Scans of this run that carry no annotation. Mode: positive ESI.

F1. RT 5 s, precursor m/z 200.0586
54.9876=7 | 98.9731=100 | 139.9969=19 | 158.9911=13 | 159.0273=12

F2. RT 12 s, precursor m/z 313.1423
59.0641=5 | 91.0549=75 | 149.0224=100 | 205.0855=33 | 212.1263=3 | 239.0679=6 | 271.9375=8 | 278.2168=4 | 295.2381=3 | 296.2275=15 | 313.1425=61

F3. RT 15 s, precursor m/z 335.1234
59.0644=1 | 88.1125=1 | 98.9750=1 | 128.9531=1 | 149.0278=1 | 155.0360=1 | 181.1166=1 | 187.9156=2 | 189.9137=1 | 196.9457=1 | 214.9543=2 | 232.8316=1 | 252.0894=1 | 256.8773=1 | 256.9636=17 | 272.9046=1 | 272.9757=1 | 274.9301=1 | 274.9766=1 | 275.0117=1 | 275.0433=1 | 316.8899=1 | 317.0295=2 | 318.1905=3 | 318.2468=1 | 335.1249=100

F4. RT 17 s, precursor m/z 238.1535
57.0713=8 | 59.0518=8 | 84.0798=45 | 87.0413=10 | 88.1096=35 | 95.0215=8 | 98.9726=28 | 99.9766=8 | 101.0562=8 | 109.0624=10 | 112.0460=11 | 127.0817=6 | 137.0286=14 | 137.0654=11 | 137.0939=10 | 151.0744=9 | 152.9207=6 | 154.0558=11 | 154.0907=22 | 155.0765=14 | 158.9892=7 | 159.0267=6 | 159.9957=12 | 160.0301=14 | 165.0860=14 | 175.0918=5 | 179.0768=8 | 193.1525=17 | 196.0615=8 | 196.1011=36 | 196.1378=60 | 196.9105=26 | 203.0847=12 | 220.0491=6 | 221.0962=21 | 221.1462=100

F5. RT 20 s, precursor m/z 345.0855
57.0451=8 | 75.9933=14 | 77.9907=7 | 93.0192=23 | 95.0163=13 | 110.0445=8 | 112.0424=4 | 181.9986=40 | 183.9952=100 | 185.9924=36 | 201.0223=4 | 235.0029=5 | 236.9991=16 | 238.9949=14 | 289.9997=8 | 291.9983=20 | 328.0150=3 | 328.0814=29 | 328.1939=9 | 345.0862=54

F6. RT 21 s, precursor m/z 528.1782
112.8958=34 | 114.8936=19 | 160.0420=14 | 174.0576=9 | 218.0422=4 | 234.0084=6 | 244.7890=8 | 246.7786=9 | 249.9849=25 | 261.0872=62 | 262.7563=10 | 266.0213=7 | 278.1135=21 | 300.0469=6 | 309.1270=23 | 314.0956=10 | 320.7160=24 | 322.7135=16 | 331.9936=10 | 336.6879=4 | 338.6910=7 | 347.9573=8 | 347.9790=5 | 353.1153=64 | 367.0935=26 | 368.8901=6 | 369.0891=19 | 392.1309=5 | 422.0948=13 | 430.0630=5 | 446.0439=11 | 470.5729=6 | 491.8996=4 | 510.1583=4 | 510.1830=5 | 528.1724=100

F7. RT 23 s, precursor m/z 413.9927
234.0131=36 | 249.0324=3 | 249.9871=100 | 316.0156=23 | 331.9890=31 | 413.9923=47

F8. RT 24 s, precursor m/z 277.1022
112.8953=100 | 136.9393=7

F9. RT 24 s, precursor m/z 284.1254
109.9191=1 | 112.8939=2 | 114.0871=1 | 114.9613=2 | 122.1069=1 | 131.0824=2 | 136.9338=1 | 142.0772=1 | 149.0266=1 | 152.0535=1 | 161.0941=2 | 164.1040=1 | 202.0612=1 | 223.9450=1 | 223.9672=1 | 225.0530=15 | 225.1558=1 | 226.0186=1 | 231.1794=1 | 231.2138=1 | 239.1425=1 | 242.1183=1 | 245.9501=1 | 249.1112=1 | 249.1613=1 | 249.1786=1 | 249.1914=1 | 266.2127=1 | 267.1263=4 | 267.1570=1 | 267.1844=1 | 267.2004=3 | 284.1276=100

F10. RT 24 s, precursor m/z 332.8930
136.9399=100 | 234.9170=81 | 332.8940=32

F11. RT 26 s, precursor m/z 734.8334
112.8963=17 | 136.9397=17 | 160.9068=12 | 176.8757=10 | 234.9209=11 | 276.9079=28 | 292.8752=76 | 300.9501=29 | 316.9189=13 | 316.9276=8 | 373.0982=9 | 398.9254=11 | 425.1270=16 | 425.1428=10 | 440.9026=8 | 456.7172=8 | 456.8756=20 | 456.8940=19 | 464.8031=10 | 472.8545=26 | 480.9236=11 | 538.8757=27 | 538.9122=14 | 554.8646=59 | 554.8871=9 | 570.8353=13 | 578.7507=9 | 636.6934=9 | 636.8181=24 | 636.8439=8 | 636.8669=30 | 652.8486=11 | 674.7061=34 | 675.0690=10 | 734.8355=100

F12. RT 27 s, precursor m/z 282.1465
73.0321=2 | 87.0840=5 | 121.1008=3 | 131.1044=3 | 144.0668=1 | 145.1028=2 | 166.0778=2 | 180.9812=21 | 183.9625=2 | 200.1972=2 | 212.1283=36 | 222.1460=26 | 223.9573=3 | 235.1694=3 | 240.1694=3 | 245.9528=23 | 247.1332=4 | 247.1593=3 | 247.1693=7 | 264.1902=13 | 264.2180=2 | 265.1147=3 | 265.1400=3 | 265.1691=13 | 265.2005=5 | 282.1444=100

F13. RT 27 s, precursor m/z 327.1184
98.9841=3 | 112.8985=2 | 117.0596=1 | 137.0353=1 | 139.0144=1 | 151.0544=1 | 152.0606=2 | 153.0314=2 | 153.0695=1 | 154.0360=1 | 160.8989=2 | 162.8975=3 | 162.9135=1 | 174.9928=2 | 180.0513=1 | 197.0567=3 | 197.0776=1 | 212.0387=1 | 215.0255=3 | 228.0715=1 | 229.0970=3 | 229.1417=10 | 244.9502=2 | 245.0715=1 | 245.1147=6 | 250.9990=3 | 251.0400=1 | 253.0762=2 | 253.0950=1 | 267.1177=2 | 284.2282=1 | 309.1310=1 | 309.2079=1 | 310.2175=2 | 310.2366=3 | 327.1215=100

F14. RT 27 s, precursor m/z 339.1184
59.0648=1 | 112.8967=1 | 114.8938=1 | 114.9631=1 | 133.0956=1 | 136.9792=1 | 137.0385=1 | 139.0166=1 | 153.0332=1 | 160.9041=1 | 166.0335=1 | 166.0933=1 | 180.0556=2 | 193.0793=1 | 207.0098=1 | 207.0760=1 | 209.0527=4 | 209.0773=2 | 212.0449=1 | 222.9878=1 | 233.1520=2 | 241.0784=1 | 251.0921=1 | 256.9627=1 | 257.0664=1 | 257.1019=1 | 257.1381=1 | 265.0868=3 | 269.1242=4 | 278.9550=9 | 279.1189=1 | 294.9037=2 | 307.1193=1 | 321.2341=1 | 322.1977=1 | 339.1196=100

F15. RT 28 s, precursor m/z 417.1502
112.8971=3 | 119.0487=3 | 136.9393=16 | 138.9389=14 | 153.0290=2 | 176.8742=22 | 180.0504=3 | 218.9397=11 | 220.9010=4 | 220.9425=14 | 227.0677=8 | 234.9145=5 | 234.9238=2 | 236.9135=10 | 237.0408=3 | 252.9974=2 | 269.0740=2 | 271.0873=2 | 276.8997=6 | 285.1164=2 | 287.0920=8 | 316.9208=10 | 318.9180=34 | 319.0101=4 | 319.1014=2 | 334.8800=6 | 335.1193=7 | 335.1613=2 | 356.8564=11 | 357.0784=3 | 357.0953=3 | 371.1831=2 | 399.1516=3 | 400.2456=6 | 400.3429=2 | 417.1513=100

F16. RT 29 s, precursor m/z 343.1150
59.0653=2 | 86.0346=1 | 96.9230=1 | 112.8974=3 | 132.1368=3 | 137.0361=3 | 153.0290=3 | 153.0877=1 | 162.9045=1 | 176.8766=2 | 180.0521=2 | 199.0720=1 | 201.1560=1 | 212.1217=1 | 213.0555=3 | 213.1000=2 | 224.9824=1 | 240.2351=1 | 245.0791=1 | 245.1144=7 | 260.9261=12 | 261.0303=2 | 261.0516=2 | 261.1095=15 | 269.0932=2 | 280.2361=2 | 283.0049=4 | 283.0425=2 | 283.1129=1 | 284.1980=2 | 302.0753=3 | 307.1523=2 | 308.2183=2 | 325.2393=3 | 326.1956=4 | 343.1180=100

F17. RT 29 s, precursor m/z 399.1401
136.9394=38 | 137.0362=1 | 139.0173=2 | 180.0550=2 | 199.0700=2 | 202.9714=1 | 218.9427=23 | 234.9160=10 | 235.0506=1 | 269.0793=6 | 299.1602=3 | 300.9456=31 | 301.1064=2 | 311.1080=1 | 316.9213=18 | 317.0514=4 | 317.1205=3 | 338.9666=3 | 339.1341=12 | 399.1403=100

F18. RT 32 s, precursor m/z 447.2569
59.0638=100 | 60.0661=16 | 60.0842=7 | 364.9645=10 | 387.1759=5 | 388.1831=15 | 430.1986=16

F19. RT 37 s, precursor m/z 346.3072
59.0633=60 | 98.9846=34 | 118.0662=6 | 123.0808=3 | 165.0884=4 | 174.9900=17 | 176.9884=7 | 250.9991=9 | 252.9984=24 | 264.1783=5 | 286.2453=3 | 295.1831=3 | 311.1937=3 | 311.2126=3 | 311.2286=4 | 329.0051=82 | 329.0858=5 | 329.1440=5 | 329.1749=3 | 329.2037=5 | 329.2271=4 | 346.3056=100

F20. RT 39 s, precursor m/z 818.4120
119.0862=10 | 281.1388=4 | 295.1190=3 | 387.1802=24 | 404.2042=18 | 415.2118=100 | 432.2385=41 | 818.4079=49

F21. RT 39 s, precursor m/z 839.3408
425.1366=31 | 453.1672=100 | 839.3367=31

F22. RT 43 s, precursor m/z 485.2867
59.0612=1 | 69.0470=1 | 99.0935=2 | 102.0944=3 | 112.8962=2 | 119.0907=1 | 217.1468=1 | 218.1129=1 | 230.2448=4 | 396.2039=3 | 417.2124=1 | 468.3277=1 | 485.2885=100

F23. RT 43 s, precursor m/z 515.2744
59.0646=23 | 100.1125=43 | 101.0726=8 | 101.1086=100 | 119.0868=20 | 129.1019=5 | 135.0802=6 | 150.0928=6 | 192.1033=4 | 230.2550=7 | 281.1346=4 | 352.1502=4 | 409.1577=7 | 415.2091=20 | 416.2177=47 | 497.2931=4 | 498.3559=9 | 513.6967=3

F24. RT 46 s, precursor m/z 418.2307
189.0306=17 | 289.0831=45 | 345.1447=100 | 401.2094=19 | 418.2363=16

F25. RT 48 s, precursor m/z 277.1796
57.0710=2 | 98.9759=15 | 119.0860=2 | 123.0790=2 | 131.0856=2 | 132.1369=2 | 133.1027=2 | 137.0596=10 | 146.1526=8 | 151.1114=2 | 157.0178=16 | 157.0508=3 | 158.0096=9 | 161.0952=12 | 165.0545=13 | 179.1052=5 | 193.1184=6 | 194.0802=2 | 199.0270=4 | 203.1060=9 | 216.9970=4 | 217.0341=3 | 217.0456=8 | 217.0762=2 | 219.1378=3 | 221.1166=51 | 235.0572=2 | 235.1665=5 | 235.1753=2 | 241.1891=3 | 259.1658=2 | 259.1837=3 | 260.1244=3 | 260.1984=2 | 277.1772=100

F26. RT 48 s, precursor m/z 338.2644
88.0781=1 | 88.1145=2 | 95.0861=1 | 101.0554=1 | 109.1062=1 | 133.1043=2 | 135.1146=2 | 153.0976=1 | 217.1389=2 | 233.1471=1 | 244.2628=2 | 255.1376=3 | 275.2310=2 | 278.0687=2 | 278.2075=31 | 278.9583=6 | 279.0948=4 | 280.0936=3 | 280.1838=2 | 296.1624=1 | 296.1995=1 | 303.1814=1 | 303.2356=3 | 303.2549=2 | 303.3065=1 | 320.2585=6 | 321.0777=2 | 321.1482=3 | 321.1654=1 | 321.1965=2 | 321.2119=1 | 321.2352=5 | 321.2498=1 | 321.2718=1 | 321.3126=2 | 338.2674=100

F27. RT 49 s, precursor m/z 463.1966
59.0641=26 | 88.1159=3 | 151.0736=2 | 220.9651=7 | 228.1955=2 | 255.0572=2 | 256.9654=3 | 273.1773=4 | 282.9844=2 | 341.0191=3 | 342.0169=12 | 342.9722=2 | 365.1309=15 | 380.1770=5 | 381.1115=29 | 381.1957=2 | 381.2634=5 | 381.4550=2 | 400.9045=2 | 403.1203=2 | 403.1628=2 | 403.2279=3 | 417.3666=2 | 418.2212=2 | 418.3051=2 | 427.2213=3 | 428.3101=1 | 430.0843=2 | 445.3652=4 | 446.1205=15 | 446.2178=15 | 446.2437=4 | 463.1991=100

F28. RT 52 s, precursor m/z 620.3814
161.0590=5 | 177.1199=1 | 184.0719=2 | 207.1008=2 | 217.1207=36 | 261.1441=8 | 263.1531=1 | 327.0728=2 | 397.2152=2 | 415.2330=2 | 435.2001=2 | 529.2827=3 | 547.2834=2 | 571.3174=1 | 585.3360=20 | 603.2987=2 | 603.3268=2 | 603.3541=3 | 620.3776=100

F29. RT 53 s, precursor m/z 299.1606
59.0718=1 | 71.0877=1 | 88.1105=1 | 91.0573=1 | 95.0849=1 | 96.9525=2 | 123.1182=1 | 130.9385=10 | 135.1198=1 | 138.0961=1 | 145.0949=1 | 145.1060=1 | 151.1069=1 | 169.1123=1 | 187.0006=15 | 197.9278=1 | 198.1076=1 | 201.1216=1 | 239.1288=1 | 239.1391=1 | 243.0622=4 | 258.1530=1 | 264.2063=1 | 264.2420=1 | 281.2470=10 | 282.1448=3 | 282.2483=1 | 282.2839=1 | 283.0587=1 | 299.1623=100

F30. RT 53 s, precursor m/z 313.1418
59.0653=6 | 91.0550=76 | 105.0686=4 | 149.0221=100 | 193.1047=12 | 205.0843=31 | 212.1278=3 | 235.1692=4 | 277.2121=6 | 278.2214=4 | 295.1892=6 | 296.1735=4 | 296.1918=8 | 296.2293=9

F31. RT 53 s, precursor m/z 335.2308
59.0630=54 | 59.0844=2 | 149.0245=6 | 169.0885=2 | 176.0713=2 | 224.0638=2 | 256.8823=2 | 256.9647=9 | 275.1713=2 | 316.9369=2 | 335.2302=100

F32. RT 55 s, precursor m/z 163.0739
51.0260=5 | 77.0414=48 | 91.0601=11 | 102.9689=7 | 105.0339=80 | 107.0692=5 | 120.0812=6 | 122.1292=3 | 147.0898=3 | 163.0739=100

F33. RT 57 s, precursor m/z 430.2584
88.0787=4 | 88.1134=100 | 115.0753=7 | 269.2641=4 | 370.2009=3 | 395.2739=7 | 413.1534=3 | 413.1935=4 | 413.2150=6 | 430.2570=77

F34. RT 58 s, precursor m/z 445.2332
59.0637=20 | 59.0902=1 | 157.0411=1 | 202.9626=4 | 220.9740=5 | 296.9945=1 | 316.1838=1 | 333.0932=3 | 385.2466=1 | 386.2297=2 | 387.1328=1 | 445.2334=100

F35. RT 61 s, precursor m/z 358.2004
149.0257=4 | 165.0658=3 | 229.0406=3 | 247.0486=3 | 256.9625=29 | 313.1416=8 | 341.0940=100 | 358.2018=29

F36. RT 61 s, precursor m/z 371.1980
59.0631=88 | 88.1136=8 | 111.0458=5 | 129.0637=3 | 268.2623=100 | 275.2829=5 | 318.2860=3 | 336.2964=8 | 353.3168=11

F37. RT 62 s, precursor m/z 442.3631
57.0720=1 | 59.0624=16 | 71.0873=2 | 85.0301=2 | 88.1143=2 | 101.0205=1 | 102.0930=1 | 113.1359=2 | 118.1231=1 | 155.0827=1 | 155.1126=2 | 180.9864=3 | 181.9898=2 | 182.9617=1 | 182.9784=7 | 200.9801=2 | 200.9896=4 | 211.1908=2 | 270.2830=1 | 312.1089=2 | 313.1208=4 | 327.2846=3 | 379.3174=3 | 407.2431=4 | 407.2631=1 | 425.2438=9 | 425.2610=2 | 425.2893=1 | 425.3277=3 | 425.3723=2 | 442.3593=100

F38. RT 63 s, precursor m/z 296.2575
57.0730=4 | 149.0234=100 | 205.0855=14 | 279.1589=29 | 296.2559=6

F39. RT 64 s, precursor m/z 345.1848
59.0656=2 | 91.0570=4 | 98.9859=6 | 104.9945=3 | 115.0596=4 | 116.0614=4 | 129.0728=4 | 131.0866=46 | 141.0713=2 | 147.0757=3 | 153.0618=3 | 155.0407=4 | 174.9919=2 | 181.0179=6 | 223.1124=17 | 225.0638=4 | 229.0898=4 | 233.0395=5 | 233.1355=13 | 239.1136=4 | 251.1416=26 | 252.0012=6 | 255.2312=10 | 256.2340=35 | 262.9792=21 | 267.1242=5 | 285.1685=21 | 327.0885=6 | 327.1855=4 | 327.2570=7 | 328.0112=19 | 328.0817=69 | 328.1881=7 | 328.2073=9 | 345.1842=100

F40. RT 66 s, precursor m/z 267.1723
80.9773=4 | 98.9844=100 | 155.0456=31 | 211.1077=24 | 267.1717=63

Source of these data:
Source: Homo sapiens
Genotype: ACADM knockdown (shACADM4)
Material: cultured cells
Strain: GSC 8-11
Title: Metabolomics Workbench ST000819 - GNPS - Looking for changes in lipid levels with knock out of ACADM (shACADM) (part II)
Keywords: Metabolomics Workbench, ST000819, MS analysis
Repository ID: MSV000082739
